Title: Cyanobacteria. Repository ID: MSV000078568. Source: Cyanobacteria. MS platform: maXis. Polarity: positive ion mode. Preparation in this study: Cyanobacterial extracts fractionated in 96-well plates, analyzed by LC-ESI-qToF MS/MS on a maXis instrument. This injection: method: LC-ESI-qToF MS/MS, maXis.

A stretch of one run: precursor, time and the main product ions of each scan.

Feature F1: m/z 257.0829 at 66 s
mz_values = [100.999, 109.067, 125.093, 133.914, 134.954, 147.032, 148.114, 151.928, 152.054, 159.137, 162.973, 175.981, 178.944, 178.970, 180.944, 185.962, 187.087, 197.972, 198.948, 212.879, 216.081, 255.177];
intensity_values = [76, 91, 89, 76, 501, 94, 81, 84, 81, 89, 92, 78, 1000, 91, 78, 88, 96, 78, 107, 99, 89, 79];

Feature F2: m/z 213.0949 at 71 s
mz_values = [90.988, 97.993, 100.995, 106.999, 116.006, 135.051, 137.000, 137.992, 139.008, 146.005, 147.001, 150.092, 151.147, 152.980, 168.100, 170.991, 176.008, 177.002, 185.959, 197.124];
intensity_values = [61, 153, 55, 144, 66, 47, 579, 69, 57, 1000, 116, 57, 47, 61, 53, 53, 340, 71, 74, 47];

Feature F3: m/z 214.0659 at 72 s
mz_values = [97.995, 98.990, 99.988, 101.001, 106.997, 107.993, 116.004, 134.938, 135.051, 136.999, 137.995, 138.919, 138.999, 142.961, 146.006, 147.002, 147.996, 155.009, 155.111, 176.011, 177.003, 178.915];
intensity_values = [186, 146, 83, 99, 548, 85, 231, 71, 69, 1000, 159, 62, 59, 71, 809, 239, 80, 68, 59, 85, 88, 91];

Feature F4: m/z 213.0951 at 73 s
mz_values = [72.983, 90.950, 97.993, 106.997, 114.088, 116.003, 125.013, 134.962, 134.977, 135.052, 136.963, 136.999, 137.075, 137.997, 141.007, 146.004, 146.188, 147.002, 149.970, 176.008, 177.003, 179.965];
intensity_values = [72, 59, 565, 354, 56, 319, 85, 94, 119, 125, 72, 745, 69, 200, 70, 1000, 53, 135, 69, 200, 138, 66];

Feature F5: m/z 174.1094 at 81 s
mz_values = [83.090, 97.992, 98.992, 99.982, 106.998, 107.987, 116.004, 117.004, 124.979, 125.011, 126.009, 129.987, 134.938, 136.999, 138.004, 144.988, 145.981, 146.005, 146.190, 147.004, 156.958, 174.112];
intensity_values = [48, 405, 115, 49, 1000, 67, 783, 57, 46, 105, 48, 104, 55, 640, 74, 61, 99, 399, 44, 125, 59, 50];

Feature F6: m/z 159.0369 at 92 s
mz_values = [90.981, 91.018, 97.993, 98.992, 99.994, 106.999, 107.946, 107.998, 108.990, 109.994, 112.975, 113.958, 116.004, 116.999, 125.008, 136.999, 137.997, 141.964, 143.969, 146.006, 146.070, 147.004];
intensity_values = [73, 70, 889, 141, 78, 1000, 64, 82, 67, 67, 64, 106, 837, 129, 126, 470, 197, 66, 68, 409, 66, 138];

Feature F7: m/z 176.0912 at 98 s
mz_values = [90.119, 97.992, 98.994, 99.982, 100.074, 101.002, 106.877, 106.998, 107.997, 109.011, 116.004, 117.997, 119.063, 125.008, 132.000, 136.931, 136.999, 138.004, 140.007, 146.005, 147.004, 148.003];
intensity_values = [71, 414, 76, 58, 52, 381, 68, 1000, 58, 65, 485, 66, 61, 170, 75, 81, 714, 62, 68, 329, 136, 91];

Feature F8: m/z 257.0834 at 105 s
mz_values = [101.943, 132.956, 134.955, 138.088, 139.107, 146.005, 168.919, 176.947, 177.955, 178.945, 179.064, 179.945, 180.102, 189.046, 196.956, 197.956, 202.910, 228.123, 229.119, 239.147, 239.175, 254.967];
intensity_values = [70, 146, 430, 58, 53, 54, 55, 89, 64, 1000, 59, 161, 96, 57, 334, 57, 68, 58, 69, 64, 55, 67];

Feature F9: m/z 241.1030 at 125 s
mz_values = [57.964, 116.966, 134.978, 143.082, 152.990, 162.972, 163.977, 164.966, 173.907, 180.942, 180.985, 182.970, 195.176, 204.993, 211.858, 219.211, 239.162];
intensity_values = [57, 65, 126, 62, 90, 1000, 59, 137, 54, 68, 124, 49, 60, 56, 59, 66, 62];

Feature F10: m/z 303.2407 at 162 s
mz_values = [97.043, 147.031, 149.031, 150.051, 165.008, 180.103, 190.987, 201.007, 202.078, 203.002, 216.119, 217.043, 223.945, 224.956, 225.112, 236.028, 263.165, 263.902, 267.151, 279.146, 297.243, 301.092];
intensity_values = [167, 252, 219, 154, 177, 170, 170, 284, 193, 203, 173, 209, 157, 154, 154, 196, 167, 154, 186, 157, 154, 1000];

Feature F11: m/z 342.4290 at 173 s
mz_values = [59.978, 101.059, 122.034, 131.938, 173.953, 190.980, 191.976, 193.100, 199.074, 216.958, 224.000, 242.976, 243.987, 244.955, 255.991, 257.119, 260.985, 263.137, 299.746, 300.775, 301.276, 305.142];
intensity_values = [94, 83, 74, 126, 183, 1000, 73, 74, 76, 262, 77, 86, 99, 681, 127, 83, 216, 77, 84, 136, 129, 83];

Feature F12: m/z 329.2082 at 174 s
mz_values = [138.082, 182.164, 185.954, 190.983, 192.979, 199.124, 203.035, 209.116, 214.153, 216.997, 217.997, 218.993, 239.030, 242.134, 243.976, 253.115, 265.086, 287.108, 291.083, 310.125, 327.019, 327.154];
intensity_values = [378, 283, 305, 639, 1000, 394, 295, 328, 344, 833, 406, 517, 356, 367, 406, 344, 328, 344, 361, 389, 872, 528];

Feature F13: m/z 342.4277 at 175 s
mz_values = [103.082, 114.101, 133.026, 146.942, 151.076, 153.061, 190.979, 194.125, 197.093, 215.988, 216.960, 226.203, 240.034, 240.954, 244.956, 260.983, 262.978, 265.096, 269.106, 300.780, 301.281, 325.105];
intensity_values = [223, 245, 201, 218, 236, 218, 1000, 210, 231, 262, 397, 292, 223, 236, 646, 314, 205, 271, 367, 371, 280, 236];

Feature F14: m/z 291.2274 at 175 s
mz_values = [124.051, 134.975, 138.093, 140.071, 160.130, 202.038, 211.091, 212.090, 215.008, 216.146, 218.069, 224.009, 233.127, 237.887, 254.000, 255.105, 256.106, 265.097, 274.222, 287.799, 289.029, 289.069];
intensity_values = [431, 460, 474, 380, 723, 431, 715, 409, 380, 416, 380, 438, 1000, 416, 423, 503, 694, 562, 380, 496, 431, 1000];

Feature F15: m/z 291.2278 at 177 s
mz_values = [77.882, 154.052, 160.132, 161.135, 162.087, 176.050, 177.874, 183.067, 183.110, 193.042, 198.891, 199.023, 223.009, 232.829, 233.017, 246.130, 250.115, 252.078, 265.100, 265.172, 273.216, 289.071];
intensity_values = [283, 321, 1000, 365, 340, 371, 358, 283, 302, 302, 497, 296, 314, 308, 308, 296, 296, 396, 321, 327, 440, 754];

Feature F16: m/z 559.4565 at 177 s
mz_values = [113.059, 153.032, 250.715, 263.108, 289.072, 291.084, 291.144, 292.088, 293.015, 293.085, 293.143, 294.091, 295.156, 305.144, 320.116, 411.105, 417.321, 450.216, 491.156, 519.502, 528.484, 557.287];
intensity_values = [61, 65, 60, 64, 111, 1000, 55, 112, 67, 264, 112, 67, 55, 57, 55, 60, 67, 58, 58, 63, 63, 60];

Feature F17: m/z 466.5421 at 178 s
mz_values = [105.068, 131.083, 146.115, 184.093, 200.150, 209.130, 213.163, 215.153, 226.171, 227.141, 233.154, 238.029, 242.110, 291.091, 295.243, 337.254, 338.292, 412.284, 413.290, 430.297, 431.294, 448.309];
intensity_values = [81, 114, 76, 102, 91, 133, 131, 78, 102, 112, 79, 76, 135, 107, 133, 244, 105, 1000, 235, 408, 271, 170];

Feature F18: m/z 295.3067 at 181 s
mz_values = [95.084, 139.049, 152.072, 160.132, 165.066, 170.083, 180.075, 193.084, 211.106, 214.969, 220.025, 225.008, 232.001, 255.022, 265.813, 270.155, 272.137, 276.106, 285.109, 293.078, 293.136, 293.241];
intensity_values = [230, 235, 378, 304, 830, 355, 240, 286, 332, 235, 295, 613, 295, 341, 253, 281, 244, 235, 253, 382, 1000, 299];

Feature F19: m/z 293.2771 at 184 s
mz_values = [91.034, 121.100, 142.125, 164.102, 168.030, 171.067, 185.092, 203.977, 216.008, 216.976, 217.098, 219.099, 232.137, 240.954, 244.127, 247.049, 250.183, 263.098, 278.120, 291.124, 291.152, 291.189];
intensity_values = [568, 500, 523, 523, 1000, 568, 511, 682, 591, 863, 534, 557, 511, 545, 523, 523, 625, 602, 602, 568, 636, 716];

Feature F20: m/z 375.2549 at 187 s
mz_values = [90.975, 113.023, 142.082, 151.076, 155.071, 173.950, 183.100, 190.981, 192.979, 209.127, 216.972, 227.108, 242.973, 244.971, 265.151, 273.116, 274.109, 291.009, 307.037, 310.169, 373.073, 373.215];
intensity_values = [99, 137, 97, 95, 163, 95, 101, 346, 232, 99, 103, 95, 271, 221, 97, 155, 95, 185, 103, 97, 1000, 142];

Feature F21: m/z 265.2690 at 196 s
mz_values = [100.112, 132.094, 135.120, 136.996, 139.076, 146.118, 147.126, 155.057, 159.094, 186.951, 187.051, 189.016, 189.038, 191.960, 208.096, 210.988, 219.093, 233.130, 247.107, 251.080, 263.121, 263.159];
intensity_values = [257, 286, 243, 272, 277, 1000, 354, 272, 243, 306, 257, 248, 257, 267, 262, 257, 272, 243, 388, 267, 315, 442];

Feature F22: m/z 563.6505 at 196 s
mz_values = [105.028, 131.106, 133.097, 187.144, 210.921, 214.919, 229.073, 235.035, 334.872, 341.145, 342.260, 353.142, 378.182, 404.872, 418.912, 423.066, 432.480, 486.782, 487.015, 489.226, 490.234, 562.144];
intensity_values = [714, 714, 750, 893, 750, 679, 821, 732, 679, 714, 750, 893, 857, 714, 768, 875, 1000, 750, 696, 893, 732, 732];

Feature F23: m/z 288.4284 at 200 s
mz_values = [116.109, 119.080, 128.070, 136.036, 152.071, 155.079, 158.104, 159.969, 186.225, 215.103, 235.133, 243.068, 247.127, 251.737, 255.164, 258.964, 272.209, 273.211, 274.937, 277.093, 279.109, 286.312];
intensity_values = [340, 326, 382, 382, 326, 319, 306, 340, 319, 306, 306, 340, 326, 326, 312, 333, 319, 319, 292, 306, 438, 1000];

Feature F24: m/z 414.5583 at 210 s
mz_values = [60.087, 100.111, 119.087, 146.116, 147.121, 151.147, 187.030, 187.103, 203.072, 272.942, 276.031, 315.159, 320.212, 331.983, 338.073, 338.252, 371.993, 373.195, 376.674, 377.246, 378.348, 396.346];
intensity_values = [44, 146, 47, 1000, 106, 52, 54, 50, 53, 44, 56, 44, 55, 55, 56, 47, 45, 53, 51, 45, 46, 79];

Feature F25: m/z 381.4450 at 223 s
mz_values = [123.043, 136.975, 157.100, 158.969, 161.126, 167.935, 227.078, 235.139, 241.126, 252.957, 255.215, 264.086, 283.981, 299.129, 311.137, 313.279, 319.095, 329.100, 341.903, 363.217, 379.200, 379.239];
intensity_values = [297, 424, 400, 248, 297, 267, 267, 242, 340, 230, 273, 273, 242, 236, 273, 291, 236, 248, 297, 285, 424, 1000];

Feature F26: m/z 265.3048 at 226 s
mz_values = [68.056, 91.077, 127.075, 135.053, 142.992, 162.947, 162.970, 174.033, 183.051, 187.959, 196.893, 204.973, 207.135, 208.070, 208.116, 222.282, 223.911, 226.095, 229.100, 230.128, 246.964, 263.124];
intensity_values = [694, 774, 726, 774, 726, 919, 904, 790, 968, 807, 790, 774, 839, 839, 839, 823, 726, 951, 726, 855, 742, 1000];

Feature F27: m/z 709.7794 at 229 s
mz_values = [268.893, 337.239, 353.927, 376.840, 454.842, 455.202, 494.141, 509.339, 532.705, 533.274, 538.378, 541.911, 576.003, 583.338, 625.260, 637.700, 649.365, 660.573, 694.453, 695.443, 696.494, 707.417];
intensity_values = [574, 590, 1000, 705, 656, 656, 590, 705, 656, 705, 721, 590, 705, 607, 754, 640, 820, 590, 607, 574, 574, 967];

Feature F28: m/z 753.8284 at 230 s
mz_values = [226.952, 305.126, 317.845, 339.160, 341.116, 349.148, 395.122, 396.190, 429.118, 435.037, 437.189, 440.215, 440.749, 498.898, 500.257, 566.781, 599.329, 601.752, 606.349, 641.429, 667.876, 680.227];
intensity_values = [435, 446, 706, 521, 489, 424, 446, 478, 478, 435, 1000, 619, 576, 478, 478, 435, 435, 424, 533, 696, 435, 478];

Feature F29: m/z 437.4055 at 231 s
mz_values = [123.945, 147.044, 151.008, 195.074, 240.987, 254.741, 282.899, 290.177, 291.114, 315.950, 327.103, 332.654, 341.682, 346.175, 357.090, 359.046, 359.155, 361.177, 363.210, 385.112, 413.206, 435.235];
intensity_values = [654, 679, 705, 602, 590, 577, 679, 564, 602, 615, 744, 590, 615, 602, 602, 731, 641, 641, 1000, 949, 666, 731];

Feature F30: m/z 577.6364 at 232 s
mz_values = [185.013, 214.913, 232.113, 261.126, 307.083, 344.848, 429.027, 437.187, 447.210, 475.118, 499.157, 503.196, 536.150, 558.230];
intensity_values = [709, 694, 581, 806, 597, 629, 597, 709, 790, 661, 1000, 661, 565, 726];

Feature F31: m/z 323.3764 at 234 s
mz_values = [121.062, 133.109, 137.033, 138.898, 139.072, 167.105, 193.116, 198.106, 204.142, 205.053, 221.160, 228.938, 246.923, 256.061, 264.115, 284.296, 288.242, 294.290, 304.150, 305.208, 306.210, 306.243];
intensity_values = [259, 243, 232, 238, 227, 281, 243, 281, 276, 232, 276, 249, 259, 243, 249, 286, 270, 249, 270, 1000, 405, 238];

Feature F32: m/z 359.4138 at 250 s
mz_values = [133.063, 144.950, 215.109, 216.146, 225.844, 248.135, 273.139, 275.099, 280.045, 281.180, 283.194, 294.833, 298.105, 298.927, 300.925, 302.211, 315.102, 319.227, 327.103, 339.728, 357.160, 357.201];
intensity_values = [219, 242, 205, 335, 246, 228, 209, 209, 209, 256, 232, 209, 302, 288, 200, 200, 256, 214, 223, 200, 205, 1000];

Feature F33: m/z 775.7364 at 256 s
mz_values = [271.120, 295.141, 303.967, 379.158, 438.192, 505.171, 509.793, 578.246, 593.307, 595.837, 601.436, 635.888, 636.757, 637.756, 649.204, 665.534, 679.268, 683.720, 695.791, 701.234, 714.782, 728.783];
intensity_values = [513, 667, 526, 513, 629, 526, 513, 565, 1000, 616, 565, 513, 680, 654, 654, 667, 565, 603, 513, 654, 565, 526];

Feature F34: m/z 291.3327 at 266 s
mz_values = [110.022, 131.087, 134.975, 145.106, 161.133, 161.796, 161.996, 186.143, 199.071, 213.079, 214.916, 229.944, 232.019, 233.023, 233.120, 240.922, 264.228, 286.329, 287.728, 288.231, 289.175, 289.233];
intensity_values = [298, 190, 154, 145, 151, 172, 160, 160, 157, 172, 184, 154, 148, 145, 148, 169, 187, 166, 163, 253, 1000, 362];

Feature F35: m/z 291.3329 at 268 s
mz_values = [152.039, 156.146, 160.133, 179.958, 180.102, 211.066, 220.931, 223.991, 229.068, 230.960, 231.141, 244.930, 248.932, 257.187, 265.002, 272.006, 275.162, 283.157, 288.181, 289.130, 289.177, 289.245];
intensity_values = [308, 404, 603, 301, 377, 349, 534, 370, 425, 342, 370, 308, 308, 322, 329, 377, 363, 528, 349, 349, 1000, 617];

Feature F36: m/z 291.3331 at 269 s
mz_values = [104.983, 122.058, 146.114, 160.132, 162.181, 165.968, 169.069, 178.942, 182.131, 189.909, 196.193, 212.998, 214.071, 214.923, 220.933, 222.149, 232.926, 249.887, 253.961, 277.212, 289.175, 289.232];
intensity_values = [209, 159, 143, 386, 150, 218, 146, 168, 143, 243, 206, 168, 156, 203, 168, 159, 140, 162, 193, 143, 1000, 143];

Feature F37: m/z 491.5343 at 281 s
mz_values = [214.106, 224.072, 238.895, 262.053, 273.129, 288.922, 293.185, 310.934, 320.191, 322.063, 322.088, 356.902, 357.180, 358.151, 398.281, 400.217, 411.194, 429.297, 430.306, 440.382, 443.189, 453.295];
intensity_values = [421, 463, 453, 411, 421, 484, 411, 400, 421, 516, 463, 642, 558, 484, 421, 421, 1000, 400, 411, 453, 484, 442];

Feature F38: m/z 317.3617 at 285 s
mz_values = [97.100, 107.081, 155.101, 162.972, 164.931, 164.972, 175.148, 180.052, 180.984, 190.095, 213.152, 227.069, 240.133, 240.983, 258.938, 277.046, 280.961, 294.966, 299.197, 299.254, 300.197, 315.222];
intensity_values = [94, 94, 90, 262, 119, 133, 100, 103, 180, 92, 92, 92, 100, 109, 98, 105, 88, 107, 1000, 100, 135, 426];

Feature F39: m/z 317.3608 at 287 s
mz_values = [155.012, 159.109, 162.972, 163.972, 168.028, 178.947, 180.982, 216.172, 237.893, 240.981, 243.201, 243.999, 247.123, 257.975, 268.010, 275.035, 279.100, 298.919, 299.196, 303.225, 315.151, 315.221];
intensity_values = [97, 80, 208, 95, 82, 88, 128, 105, 86, 238, 90, 90, 141, 88, 126, 95, 82, 128, 1000, 86, 149, 545];

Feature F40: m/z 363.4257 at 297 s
mz_values = [158.963, 164.913, 185.116, 198.008, 203.032, 216.081, 226.950, 231.135, 247.061, 279.915, 281.939, 285.990, 292.150, 298.995, 300.914, 301.889, 303.155, 321.071, 323.128, 339.192, 349.148, 361.235];
intensity_values = [307, 171, 202, 183, 167, 163, 198, 171, 214, 210, 245, 183, 226, 191, 167, 195, 175, 175, 171, 191, 175, 1000];

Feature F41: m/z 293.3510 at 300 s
mz_values = [101.057, 101.947, 107.083, 135.113, 158.958, 160.133, 161.141, 164.117, 175.999, 179.861, 189.111, 201.128, 214.915, 226.952, 229.980, 234.075, 261.966, 273.224, 275.198, 283.910, 291.190, 291.283];
intensity_values = [351, 324, 284, 291, 655, 284, 426, 317, 317, 263, 263, 297, 317, 331, 439, 277, 446, 311, 446, 277, 1000, 297];

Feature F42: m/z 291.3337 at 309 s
mz_values = [107.087, 109.102, 112.057, 131.082, 135.144, 135.948, 141.085, 152.950, 157.086, 158.124, 160.132, 161.133, 170.955, 186.135, 193.117, 203.149, 219.171, 265.018, 273.211, 275.199, 289.150, 289.206];
intensity_values = [226, 322, 230, 326, 268, 226, 205, 213, 209, 230, 222, 578, 218, 213, 213, 239, 276, 209, 343, 1000, 272, 293];

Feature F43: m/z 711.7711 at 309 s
mz_values = [226.949, 317.147, 328.223, 391.204, 410.343, 429.122, 429.296, 465.126, 504.295, 511.510, 531.294, 544.420, 576.897, 608.547, 609.371, 625.410, 644.234, 666.016, 671.176, 673.482, 695.444, 697.472];
intensity_values = [487, 641, 680, 833, 564, 602, 526, 628, 513, 731, 526, 487, 500, 602, 577, 667, 590, 500, 539, 1000, 487, 782];

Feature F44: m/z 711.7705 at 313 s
mz_values = [178.086, 226.948, 248.147, 315.208, 391.210, 392.217, 400.256, 428.284, 456.282, 504.296, 505.304, 513.341, 530.271, 537.815, 576.471, 614.707, 639.742, 660.548, 679.433, 694.343, 697.470, 704.287];
intensity_values = [411, 301, 312, 301, 977, 509, 283, 1000, 272, 989, 289, 330, 364, 289, 312, 289, 312, 306, 393, 272, 544, 301];

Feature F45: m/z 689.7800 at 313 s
mz_values = [100.111, 173.176, 180.137, 208.132, 209.135, 224.163, 256.141, 321.222, 322.217, 434.310, 441.226, 542.865, 560.578, 561.400, 562.405, 563.405, 564.408, 622.507, 687.411];
intensity_values = [95, 40, 82, 908, 114, 79, 70, 106, 63, 71, 49, 42, 45, 1000, 464, 144, 53, 43, 75];

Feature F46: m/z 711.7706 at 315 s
mz_values = [217.955, 273.201, 278.131, 286.182, 391.212, 409.312, 428.284, 463.172, 475.040, 487.319, 504.294, 505.289, 514.288, 515.278, 516.279, 530.271, 533.527, 612.309, 626.380, 642.775, 697.474, 710.002];
intensity_values = [339, 278, 378, 267, 894, 328, 550, 300, 328, 355, 1000, 483, 344, 339, 317, 333, 306, 311, 272, 322, 372, 367];

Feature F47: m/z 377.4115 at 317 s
mz_values = [120.079, 122.104, 145.100, 156.114, 225.946, 257.924, 259.143, 263.159, 294.095, 299.174, 305.161, 315.876, 321.220, 334.209, 335.187, 336.917, 338.174, 349.007, 353.199, 375.213, 375.252, 375.308];
intensity_values = [538, 538, 575, 775, 587, 687, 775, 575, 550, 650, 613, 637, 650, 800, 1000, 575, 587, 575, 900, 887, 900, 550];

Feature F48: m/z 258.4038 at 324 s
mz_values = [114.130, 134.952, 135.848, 144.909, 162.975, 177.921, 177.953, 179.958, 182.914, 197.973, 205.147, 207.168, 211.164, 215.985, 216.772, 217.068, 219.995, 238.031, 256.264, 256.292];
intensity_values = [862, 655, 828, 776, 465, 948, 896, 689, 707, 707, 810, 879, 620, 638, 620, 1000, 724, 638, 845, 828];

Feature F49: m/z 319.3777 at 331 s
mz_values = [109.102, 137.129, 149.092, 153.019, 162.975, 181.957, 214.132, 222.279, 225.160, 226.940, 239.085, 242.280, 243.283, 259.271, 276.268, 279.240, 284.122, 296.732, 301.209, 302.218, 317.111, 317.206];
intensity_values = [152, 170, 142, 173, 419, 166, 145, 156, 152, 170, 177, 1000, 177, 156, 177, 156, 145, 187, 966, 298, 163, 543];

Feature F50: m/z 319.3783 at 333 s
mz_values = [131.087, 135.074, 147.118, 162.972, 177.047, 221.115, 225.922, 227.132, 239.098, 241.269, 242.284, 243.291, 245.253, 276.199, 277.020, 277.209, 299.216, 300.208, 301.215, 303.243, 317.209, 317.335];
intensity_values = [215, 267, 230, 722, 335, 209, 204, 204, 220, 204, 680, 225, 215, 204, 220, 246, 230, 220, 743, 278, 1000, 256];

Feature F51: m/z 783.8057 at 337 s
mz_values = [290.148, 302.183, 317.970, 342.208, 375.183, 403.208, 478.077, 524.973, 534.820, 536.824, 563.272, 583.920, 617.484, 653.790, 661.689, 673.235, 677.781, 703.771, 719.867, 740.524, 743.538, 764.595];
intensity_values = [830, 717, 792, 754, 679, 1000, 736, 773, 660, 924, 736, 679, 754, 886, 981, 886, 736, 660, 924, 792, 585, 830];

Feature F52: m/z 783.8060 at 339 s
mz_values = [212.087, 226.949, 267.242, 271.094, 318.193, 336.224, 361.224, 387.145, 443.197, 488.266, 527.455, 553.426, 605.345, 609.042, 632.976, 643.734, 644.941, 680.284, 692.886, 700.986, 742.745, 781.384];
intensity_values = [412, 392, 433, 505, 536, 443, 443, 516, 402, 1000, 454, 433, 402, 433, 402, 402, 423, 423, 412, 412, 402, 557];

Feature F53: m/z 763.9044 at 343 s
mz_values = [296.162, 409.247, 410.251, 411.250, 633.396, 634.404, 635.406, 759.496, 760.508, 761.516];
intensity_values = [228, 1000, 282, 45, 143, 100, 45, 42, 121, 296];

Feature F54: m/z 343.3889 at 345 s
mz_values = [99.002, 121.065, 121.091, 130.139, 177.002, 180.138, 192.106, 197.153, 229.896, 263.030, 266.972, 286.313, 288.911, 298.792, 305.213, 306.226, 312.082, 325.215, 326.213, 340.198, 341.201, 341.284];
intensity_values = [464, 393, 464, 402, 366, 438, 375, 375, 402, 473, 366, 420, 393, 428, 920, 384, 375, 1000, 938, 348, 893, 411];

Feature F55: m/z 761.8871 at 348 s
mz_values = [116.062, 268.189, 298.166, 365.193, 407.763, 409.243, 410.249, 421.231, 466.303, 485.295, 492.377, 575.125, 622.273, 623.863, 633.386, 670.939, 683.783, 725.664, 741.502, 745.529, 758.475, 759.502];
intensity_values = [184, 161, 178, 158, 148, 362, 477, 181, 151, 181, 181, 161, 184, 201, 174, 178, 161, 164, 174, 164, 319, 1000];

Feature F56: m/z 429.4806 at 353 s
mz_values = [165.085, 177.953, 181.144, 190.048, 192.133, 223.090, 226.958, 227.212, 251.001, 258.134, 264.183, 276.172, 281.104, 291.176, 292.173, 293.140, 317.199, 349.858, 378.181, 386.292, 391.259, 404.691];
intensity_values = [532, 545, 545, 779, 532, 649, 584, 675, 610, 649, 545, 623, 623, 1000, 506, 766, 636, 649, 506, 519, 558, 727];

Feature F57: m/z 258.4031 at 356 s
mz_values = [112.092, 157.005, 172.081, 178.947, 179.966, 181.126, 184.021, 189.161, 197.096, 206.103, 215.110, 219.060, 219.096, 223.081, 229.100, 233.150, 235.063, 240.028, 256.141, 256.255, 256.273, 256.299];
intensity_values = [564, 416, 426, 416, 554, 436, 495, 594, 485, 614, 594, 416, 416, 475, 436, 515, 465, 436, 465, 455, 604, 1000];

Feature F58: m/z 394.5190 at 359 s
mz_values = [133.067, 142.015, 197.102, 267.173, 295.188, 306.915, 307.156, 317.205, 318.210, 319.220, 323.145, 325.155, 329.171, 331.149, 344.180, 345.280, 351.191, 368.176, 371.716, 377.210, 392.231, 392.317];
intensity_values = [156, 159, 239, 176, 179, 196, 196, 1000, 651, 339, 150, 153, 156, 163, 156, 153, 173, 163, 150, 150, 163, 153];

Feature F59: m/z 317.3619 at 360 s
mz_values = [99.986, 107.052, 107.085, 125.093, 127.028, 135.132, 190.084, 211.045, 225.109, 231.991, 240.988, 256.090, 257.180, 259.829, 273.155, 277.944, 281.238, 292.095, 292.953, 296.139, 299.112, 315.220];
intensity_values = [211, 188, 211, 188, 223, 195, 207, 215, 207, 199, 375, 238, 211, 184, 223, 191, 211, 188, 191, 188, 184, 1000];

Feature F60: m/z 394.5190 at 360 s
mz_values = [101.003, 108.957, 125.075, 134.093, 195.143, 236.214, 246.061, 249.145, 268.195, 274.182, 278.219, 316.190, 317.208, 318.210, 319.224, 326.721, 335.202, 340.186, 368.119, 378.355, 388.226, 392.311];
intensity_values = [47, 45, 45, 57, 45, 60, 43, 55, 44, 60, 51, 55, 1000, 119, 83, 52, 49, 55, 56, 47, 51, 55];
